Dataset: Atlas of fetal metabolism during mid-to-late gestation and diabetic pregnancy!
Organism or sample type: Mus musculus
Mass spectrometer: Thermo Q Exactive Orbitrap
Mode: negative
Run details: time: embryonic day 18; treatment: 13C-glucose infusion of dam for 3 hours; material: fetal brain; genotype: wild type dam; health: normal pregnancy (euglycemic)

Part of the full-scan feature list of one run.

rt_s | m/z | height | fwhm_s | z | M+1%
241 | 338.0344 | 6.1e4 | 35 | - | -
241 | 92.0086 | 5.1e4 | 28 | - | -
241 | 246.9760 | 4.0e4 | 25 | - | -
241 | 351.1297 | 3.7e4 | 19 | - | -
241 | 278.0686 | 3.7e4 | 44 | - | -
241 | 434.1385 | 3.7e4 | 28 | - | -
241 | 93.0158 | 3.7e4 | 316 | - | -
241 | 250.0734 | 3.5e4 | 44 | - | -
241 | 171.9449 | 3.3e4 | 25 | - | -
241 | 353.1127 | 2.7e4 | 19 | - | -
241 | 282.0762 | 2.3e4 | 19 | - | -
241 | 204.0316 | 2.3e4 | 32 | - | -
241 | 353.0762 | 2.2e4 | 16 | - | -
244 | 350.1067 | 1.2e5 | 44 | 1 | 17
244 | 92.0366 | 7.6e4 | 31 | - | -
244 | 279.0661 | 7.6e4 | 25 | - | -
244 | 161.0628 | 6.5e4 | 44 | - | -
244 | 93.0368 | 4.1e4 | 31 | - | -
244 | 440.0947 | 3.8e4 | 25 | - | -
244 | 133.0293 | 3.1e4 | 35 | - | -
244 | 258.0771 | 2.8e4 | 25 | - | -
244 | 191.0617 | 2.8e4 | 25 | - | -
244 | 355.0130 | 2.6e4 | 35 | - | -
244 | 211.0067 | 1.7e4 | 22 | - | -
244 | 77.0127 | 1.3e4 | 106 | - | -
247 | 87.0070 | 2.0e5 | 35 | 1 | 9
247 | 193.0600 | 1.7e5 | 22 | - | -
247 | 433.0703 | 1.6e5 | 35 | - | -
247 | 188.0499 | 9.9e4 | 22 | - | -
247 | 454.1468 | 7.9e4 | 31 | - | -
247 | 328.0429 | 7.3e4 | 41 | - | -
247 | 243.9660 | 6.6e4 | 25 | - | -
247 | 201.0555 | 5.3e4 | 25 | - | -
247 | 341.0771 | 5.2e4 | 28 | - | -
247 | 194.9037 | 4.8e4 | 31 | - | -
247 | 437.0646 | 4.2e4 | 13 | - | -
247 | 192.9961 | 3.2e4 | 22 | - | -
247 | 305.0344 | 3.2e4 | 25 | - | -
247 | 327.0423 | 2.9e4 | 28 | - | -
247 | 111.0308 | 2.3e4 | 35 | - | -
247 | 236.1717 | 2.1e4 | 207 | - | -
247 | 243.0230 | 2.0e4 | 28 | - | -
250 | 90.0170 | 1.8e5 | 19 | - | -
250 | 265.0423 | 1.1e5 | 28 | - | -
250 | 412.1018 | 6.6e4 | 19 | - | -
250 | 115.0186 | 5.3e4 | 28 | - | -
250 | 410.1540 | 4.9e4 | 25 | - | -
250 | 333.0916 | 4.6e4 | 22 | - | -
250 | 320.0898 | 4.1e4 | 35 | - | -
250 | 210.0786 | 2.7e4 | 276 | - | -
250 | 152.0333 | 2.3e4 | 276 | - | -
250 | 91.9622 | 2.3e4 | 19 | - | -
250 | 230.1126 | 1.8e4 | 26 | - | -
253 | 135.0642 | 2.2e5 | 38 | - | -
253 | 224.0204 | 1.5e5 | 22 | - | -
253 | 217.0333 | 1.5e5 | 29 | 1 | 13
253 | 296.0979 | 1.4e5 | 35 | - | -
253 | 404.1281 | 1.3e5 | 28 | 1 | 22
253 | 223.0373 | 1.2e5 | 32 | - | -
253 | 90.0157 | 1.1e5 | 22 | - | -
253 | 89.0154 | 1.1e5 | 29 | - | -
253 | 92.0390 | 5.9e4 | 38 | - | -
253 | 258.9191 | 4.3e4 | 169 | - | -
253 | 110.0340 | 3.3e4 | 51 | - | -
253 | 487.1281 | 3.1e4 | 19 | - | -
253 | 89.0409 | 3.1e4 | 182 | - | -
253 | 287.9878 | 3.0e4 | 31 | - | -
253 | 233.0818 | 3.0e4 | 22 | - | -
253 | 267.0579 | 2.8e4 | 16 | - | -
253 | 476.1282 | 2.7e4 | 25 | - | -
253 | 288.0444 | 1.6e4 | 22 | - | -
257 | 174.0387 | 7.7e4 | 38 | - | -
257 | 481.1902 | 5.3e4 | 35 | - | -
257 | 93.0448 | 4.7e4 | 29 | - | -
257 | 188.0591 | 3.9e4 | 19 | - | -
257 | 149.0539 | 3.7e4 | 35 | - | -
257 | 253.0844 | 3.3e4 | 272 | - | -
257 | 425.0104 | 3.3e4 | 31 | - | -
257 | 90.0030 | 2.9e4 | 28 | - | -
257 | 265.1175 | 2.1e4 | 26 | - | -
257 | 330.1281 | 2.0e4 | 13 | - | -
257 | 300.1091 | 2.0e4 | 16 | - | -
257 | 94.9688 | 2.0e4 | 151 | - | -
260 | 88.9999 | 1.6e5 | 35 | - | -
260 | 279.0370 | 1.5e5 | 32 | - | -
260 | 94.0482 | 1.3e5 | 29 | - | -
260 | 226.0813 | 1.2e5 | 32 | 1 | 13
260 | 413.1647 | 1.1e5 | 32 | 1 | 19
260 | 157.0110 | 9.9e4 | 32 | - | -
260 | 92.0265 | 9.6e4 | 22 | - | -
260 | 92.0379 | 9.1e4 | 31 | - | -
260 | 115.0016 | 9.0e4 | 32 | - | -
260 | 89.0092 | 7.6e4 | 31 | - | -
260 | 181.0155 | 7.5e4 | 26 | - | -
260 | 379.0979 | 5.0e4 | 19 | - | -
260 | 89.0364 | 4.6e4 | 26 | - | -
260 | 90.0144 | 4.2e4 | 22 | - | -
260 | 324.0722 | 4.0e4 | 26 | - | -
260 | 291.9941 | 3.8e4 | 28 | - | -
260 | 182.9450 | 3.3e4 | 54 | - | -
